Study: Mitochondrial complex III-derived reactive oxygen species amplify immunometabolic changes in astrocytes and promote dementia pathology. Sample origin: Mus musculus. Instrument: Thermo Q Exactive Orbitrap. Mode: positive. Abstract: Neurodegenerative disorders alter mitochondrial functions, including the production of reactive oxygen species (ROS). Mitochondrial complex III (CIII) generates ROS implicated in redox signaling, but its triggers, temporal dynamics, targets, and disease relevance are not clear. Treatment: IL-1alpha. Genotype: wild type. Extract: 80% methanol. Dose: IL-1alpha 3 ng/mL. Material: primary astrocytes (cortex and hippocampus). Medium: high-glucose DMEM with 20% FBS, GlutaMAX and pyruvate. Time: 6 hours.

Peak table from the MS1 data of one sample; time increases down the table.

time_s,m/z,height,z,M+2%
708,285.069,6.0e4,-,-
708,319.062,5.4e4,-,-
708,113.000,5.2e4,-,-
708,208.019,4.4e4,-,-
708,147.070,4.0e4,-,-
708,733.555,4.0e4,-,-
709,336.077,3.3e5,1,11
709,227.064,2.1e5,-,-
709,166.054,1.9e5,-,-
709,188.055,1.4e5,-,-
709,215.017,1.0e5,-,-
709,134.056,4.9e4,-,-
709,571.079,4.6e4,-,-
709,527.157,3.8e4,-,-
709,364.108,3.5e4,-,-
710,156.070,6.4e4,-,-
710,350.093,4.9e4,-,-
710,218.124,3.8e4,-,-
710,516.141,3.6e4,-,-
710,169.097,3.1e4,-,-
711,177.062,2.5e5,-,-
711,142.050,1.0e5,-,-
711,100.039,8.9e4,-,-
711,438.100,7.9e4,-,-
711,477.083,6.1e4,-,-
711,144.102,5.8e4,-,-
711,172.116,5.1e4,-,-
711,268.092,3.9e4,-,-
711,281.029,3.7e4,-,-
712,206.152,2.1e5,-,-
712,384.114,1.9e5,-,-
712,416.071,1.8e5,-,-
712,146.165,1.5e5,-,-
712,366.087,1.3e5,-,-
712,438.053,9.7e4,-,-
712,156.083,7.1e4,-,-
712,148.055,6.6e4,-,-
712,156.071,6.0e4,-,-
712,150.058,5.9e4,-,-
712,327.007,5.4e4,-,-
712,118.083,5.2e4,-,-
712,117.066,5.0e4,-,-
712,198.097,4.5e4,-,-
712,332.094,4.1e4,-,-
712,176.091,4.0e4,-,-
712,218.186,3.2e4,-,-
714,175.119,3.1e5,-,-
714,147.113,2.5e5,-,-
714,118.050,2.0e5,-,-
714,146.045,2.0e5,-,-
714,226.082,1.8e5,-,-
714,292.102,1.6e5,-,-
714,318.129,1.2e5,-,-
714,261.120,1.1e5,-,-
714,190.118,1.0e5,-,-
714,302.063,9.9e4,-,-
714,319.160,9.8e4,-,-
714,202.071,5.3e4,-,-
714,284.085,4.5e4,-,-
714,327.043,3.8e4,-,-
714,449.109,3.7e4,-,-
715,250.051,1.2e5,-,-
715,304.087,1.1e5,-,-
715,391.100,6.8e4,-,-
715,306.058,5.6e4,-,-
715,301.016,5.3e4,-,-
715,120.966,4.6e4,-,-
715,285.042,4.2e4,-,-
715,241.985,3.9e4,-,-
716,244.079,3.4e5,-,-
716,262.103,2.3e5,-,-
716,205.035,2.2e5,-,-
716,344.058,2.2e5,1,-
716,178.071,1.6e5,-,-
716,220.003,1.5e5,-,-
716,305.027,1.3e5,-,-
716,186.034,9.3e4,-,-
716,265.043,9.2e4,-,-
716,280.043,8.2e4,-,-
716,299.121,7.9e4,-,-
716,467.126,6.0e4,-,-
716,284.053,5.2e4,-,-
716,433.985,4.3e4,-,-
716,207.124,3.6e4,-,-
716,443.082,3.2e4,-,-
717,260.053,3.0e5,-,-
717,336.021,1.9e5,-,-
717,247.140,1.8e5,-,-
717,375.053,1.8e5,1,-
717,424.064,1.2e5,-,-
717,377.035,1.1e5,-,-
717,290.084,9.6e4,-,-
717,216.984,8.2e4,-,-
717,161.079,7.1e4,-,-
717,325.092,7.0e4,-,-
717,477.026,6.9e4,-,-
717,455.058,6.8e4,-,-
717,343.011,6.4e4,-,-
717,322.025,6.0e4,-,-
717,206.653,5.3e4,-,-
717,783.570,4.5e4,-,-
717,342.043,4.3e4,-,-
717,282.034,4.3e4,-,-
717,152.082,4.2e4,-,-
717,191.139,3.6e4,-,-
717,250.998,3.5e4,-,-
717,358.003,3.5e4,-,-
717,357.991,3.4e4,-,-
718,177.102,3.6e5,1,-
718,195.003,3.4e5,-,-
718,140.011,3.0e5,-,-
718,219.134,3.0e5,-,-
718,190.107,2.9e5,-,-
718,314.039,2.5e5,-,-
718,295.149,2.4e5,-,-
718,314.095,1.1e5,-,-
718,190.047,1.0e5,-,-
718,185.990,7.3e4,-,-
718,290.145,6.3e4,-,-
718,216.066,5.9e4,-,-
718,289.161,5.3e4,-,-
718,367.003,4.8e4,-,-
718,308.109,4.8e4,-,-
718,393.297,4.8e4,-,-
718,353.113,3.7e4,-,-
718,485.078,3.7e4,-,-
718,179.982,3.6e4,-,-
718,259.128,3.5e4,-,-
720,98.984,2.1e5,-,-
720,198.087,1.7e5,-,-
720,198.037,8.7e4,-,-
720,261.200,8.4e4,-,-
720,184.081,7.0e4,-,-
720,220.081,6.9e4,-,-
720,257.074,6.1e4,-,-
720,142.032,4.9e4,-,-
720,248.169,4.5e4,-,-
720,247.092,3.5e4,-,-
721,176.066,1.7e5,-,-
721,187.071,1.3e5,-,-
721,494.080,6.1e4,-,-
721,296.037,4.6e4,-,-
722,406.038,1.1e5,-,-
722,492.125,1.1e5,-,-
722,245.056,9.3e4,-,-
722,267.097,5.9e4,-,-
722,99.074,4.1e4,-,-
722,120.102,4.1e4,-,-
722,261.155,4.0e4,-,-
722,263.049,3.5e4,-,-
722,122.071,3.2e4,-,-
723,375.043,1.7e5,-,-
723,184.082,6.4e4,-,-
723,413.028,4.5e4,-,-
723,134.027,4.3e4,-,-
723,217.082,4.0e4,-,-
723,618.271,3.8e4,-,-
723,72.068,3.6e4,-,-
723,102.066,3.4e4,-,-
723,208.081,3.3e4,-,-
725,564.097,2.9e5,-,-
725,191.066,2.9e5,-,-
725,414.075,1.6e5,-,-
725,731.605,1.2e5,-,-
725,384.056,8.7e4,-,-
725,446.127,5.1e4,-,-
725,586.081,4.6e4,-,-
725,569.055,4.6e4,-,-
725,468.182,4.4e4,-,-
725,815.692,4.2e4,-,-
725,255.064,3.6e4,-,-
725,312.002,3.2e4,-,-
726,656.096,1.8e5,-,-
726,762.592,1.3e5,1,-
726,434.110,9.3e4,-,-
726,775.132,7.3e4,-,-
726,136.048,6.5e4,-,-
726,787.666,6.2e4,-,-
726,270.148,4.5e4,-,-
726,227.125,4.3e4,-,-
726,263.054,4.2e4,-,-
726,256.006,3.8e4,-,-
726,117.102,3.6e4,-,-
726,174.112,3.1e4,-,-
727,519.126,2.3e5,-,-
727,325.101,2.0e5,-,-
727,395.109,1.7e5,-,-
727,207.078,1.7e5,-,-
727,639.072,1.4e5,-,-
727,195.016,1.2e5,-,-
727,237.996,1.0e5,-,-
727,315.079,1.0e5,-,-
727,845.149,1.0e5,-,-
727,483.045,9.8e4,-,-
727,491.032,8.8e4,-,-
727,789.618,8.6e4,-,-
727,224.087,6.8e4,-,-
727,343.112,6.4e4,-,-
727,118.082,5.9e4,-,-
727,850.107,5.0e4,-,-
727,736.574,4.6e4,-,-
727,316.015,4.1e4,-,-
727,467.029,3.9e4,-,-
727,123.979,3.7e4,-,-
727,293.049,3.5e4,-,-
727,746.567,3.3e4,-,-
728,290.020,3.0e5,-,-
728,316.065,1.9e5,-,-
728,275.038,1.5e5,-,-
728,826.188,9.5e4,-,-
728,250.092,9.1e4,-,-
728,427.037,7.8e4,-,-
728,814.686,7.6e4,-,-
728,249.999,7.5e4,-,-
728,787.603,6.3e4,-,-
728,270.096,5.5e4,-,-
728,409.026,5.4e4,-,-
728,704.576,5.3e4,-,-
728,445.047,5.3e4,-,-
728,836.614,4.7e4,-,-
728,809.586,4.5e4,-,-
730,510.026,7.3e4,-,-
730,262.139,5.8e4,-,-
730,430.041,4.1e4,-,-
730,733.556,4.1e4,-,-
730,285.120,4.1e4,-,-
730,181.028,3.7e4,-,-
730,136.112,3.5e4,-,-
731,291.155,9.3e4,-,-
731,120.055,4.7e4,-,-
731,838.630,4.3e4,-,-
731,307.083,3.8e4,-,-
731,492.034,3.6e4,-,-
731,784.582,3.5e4,-,-
732,735.571,1.4e5,-,-
732,813.683,1.4e5,-,-
732,703.573,1.2e5,-,-
732,112.050,9.9e4,-,-
732,263.087,8.9e4,-,-
732,304.161,6.3e4,-,-
732,535.094,5.1e4,-,-
732,202.056,4.9e4,-,-
732,285.069,4.4e4,-,-
732,536.165,3.5e4,-,-
732,119.083,3.5e4,-,-
733,183.061,3.2e5,-,-
733,324.128,2.7e5,-,-
733,271.035,1.7e5,-,-
733,841.104,1.6e5,1,-
733,314.084,1.0e5,-,-
733,616.044,8.6e4,-,-
733,637.136,7.4e4,-,-
733,450.018,6.9e4,-,-
733,142.034,4.9e4,-,-
733,308.109,4.7e4,-,-
733,759.635,4.4e4,-,-
733,102.066,3.6e4,-,-
734,810.599,1.7e5,-,-
734,415.121,6.1e4,-,-
734,155.081,4.8e4,-,-
734,137.082,4.4e4,-,-
734,404.022,4.3e4,-,-
734,306.118,4.1e4,-,-
734,255.097,3.8e4,-,-
736,422.035,3.1e5,1,-
736,749.106,1.0e5,-,-
736,652.051,1.0e5,-,-
736,381.150,8.6e4,-,-
736,296.097,7.9e4,-,-
736,106.086,7.5e4,-,-
736,366.096,3.3e4,-,-
737,338.076,2.8e5,-,-
737,293.097,2.6e5,-,-
737,405.009,2.2e5,-,-
737,203.048,1.8e5,-,-
737,411.160,8.5e4,-,-
737,429.966,7.4e4,-,-
737,306.075,4.4e4,-,-
737,138.066,3.8e4,-,-
737,240.142,3.2e4,-,-
738,248.087,9.5e4,-,-
738,253.008,8.5e4,-,-
738,262.038,8.4e4,-,-
738,241.048,6.9e4,-,-
738,457.925,6.8e4,-,-
738,730.009,5.2e4,-,-
738,169.097,3.4e4,-,-
738,290.268,3.2e4,-,-
739,292.102,3.5e5,1,-
739,231.026,3.0e5,-,-
739,459.902,2.2e5,-,-
739,221.076,2.2e5,-,-
739,127.039,1.7e5,-,-
739,171.005,1.4e5,-,-
739,349.053,1.2e5,-,-
739,389.131,1.1e5,-,-
739,529.918,8.5e4,-,-
739,184.048,6.4e4,-,-
739,150.079,6.0e4,-,-
739,645.959,5.8e4,-,-
739,120.081,4.4e4,-,-
739,202.071,4.2e4,-,-
739,160.060,4.1e4,-,-
739,129.102,3.8e4,-,-
739,135.048,3.8e4,-,-
739,304.079,3.2e4,-,-
741,274.091,3.1e5,1,-
741,194.032,1.7e5,-,-
741,137.046,1.3e5,-,-
741,182.081,1.2e5,-,-
741,348.070,1.2e5,-,-
741,248.052,1.0e5,-,-
741,256.927,8.4e4,-,-
741,250.047,6.3e4,-,-
741,140.070,6.0e4,-,-
741,150.055,4.3e4,-,-
741,241.227,3.4e4,-,-
742,301.984,1.3e5,-,-
742,259.956,9.0e4,-,-
742,247.047,7.8e4,-,-
742,277.967,5.8e4,-,-
742,284.079,5.5e4,-,-
742,635.783,4.0e4,-,-
742,108.044,3.6e4,-,-
743,302.980,1.2e5,-,-
743,341.002,1.1e5,-,-
743,703.871,9.5e4,-,-
743,266.966,9.2e4,-,-
743,187.000,7.7e4,-,-
743,218.929,5.3e4,-,-
743,230.042,4.7e4,-,-
743,156.065,4.3e4,-,-
743,319.978,4.1e4,-,-
743,156.102,3.6e4,-,-
744,392.914,2.6e5,-,-
744,244.033,2.0e5,-,-
744,316.906,2.0e5,-,-
744,507.917,2.0e5,-,-
744,311.964,1.9e5,-,-
744,213.987,1.6e5,-,-
744,588.868,8.5e4,-,-
744,899.824,7.2e4,-,-
744,128.107,7.0e4,-,-
744,181.037,6.5e4,-,-
744,186.185,5.2e4,-,-
744,125.090,3.9e4,-,-
744,854.681,3.7e4,-,-
744,222.957,3.2e4,-,-
744,402.904,3.1e4,-,-
745,294.937,2.5e5,-,-
745,233.059,1.9e5,-,-
745,409.941,1.9e5,-,-
745,620.799,1.6e5,-,-
745,476.826,1.5e5,-,-
745,322.992,1.0e5,-,-
745,265.025,9.4e4,-,-
745,512.860,9.3e4,-,-
745,801.847,8.2e4,-,-
745,536.806,7.2e4,-,-
745,318.883,6.9e4,-,-
745,475.842,6.9e4,-,-
745,686.844,4.3e4,-,-
745,435.883,4.2e4,-,-
745,302.923,3.3e4,-,-
745,784.820,3.1e4,-,-
746,399.903,2.6e5,-,-
746,653.785,2.5e5,-,-
746,490.891,1.3e5,-,-
746,395.876,1.3e5,-,-
746,514.836,1.1e5,-,-
746,605.894,1.1e5,-,-
746,320.934,5.4e4,-,-
746,120.966,5.4e4,-,-
746,619.802,4.0e4,-,-
746,300.084,3.8e4,-,-
746,616.759,3.4e4,-,-
746,164.067,3.2e4,-,-
746,636.781,3.1e4,-,-
746,163.139,3.1e4,-,-
748,634.782,1.6e5,-,-
748,222.001,1.6e5,-,-
748,100.021,1.5e5,-,-
748,193.032,1.3e5,-,-
748,417.926,8.6e4,-,-
748,97.028,8.1e4,-,-
748,252.053,6.1e4,-,-
748,238.070,4.5e4,-,-
748,334.917,4.0e4,-,-
748,497.866,3.4e4,-,-
748,122.027,3.3e4,-,-
748,102.037,3.2e4,-,-
749,213.015,8.8e4,-,-
749,337.892,7.1e4,-,-
749,338.890,5.5e4,-,-
749,811.728,4.1e4,-,-
749,170.011,4.0e4,-,-
749,315.049,3.9e4,-,-
749,409.955,3.5e4,-,-
750,573.819,2.4e5,1,-
750,636.758,1.1e5,-,-
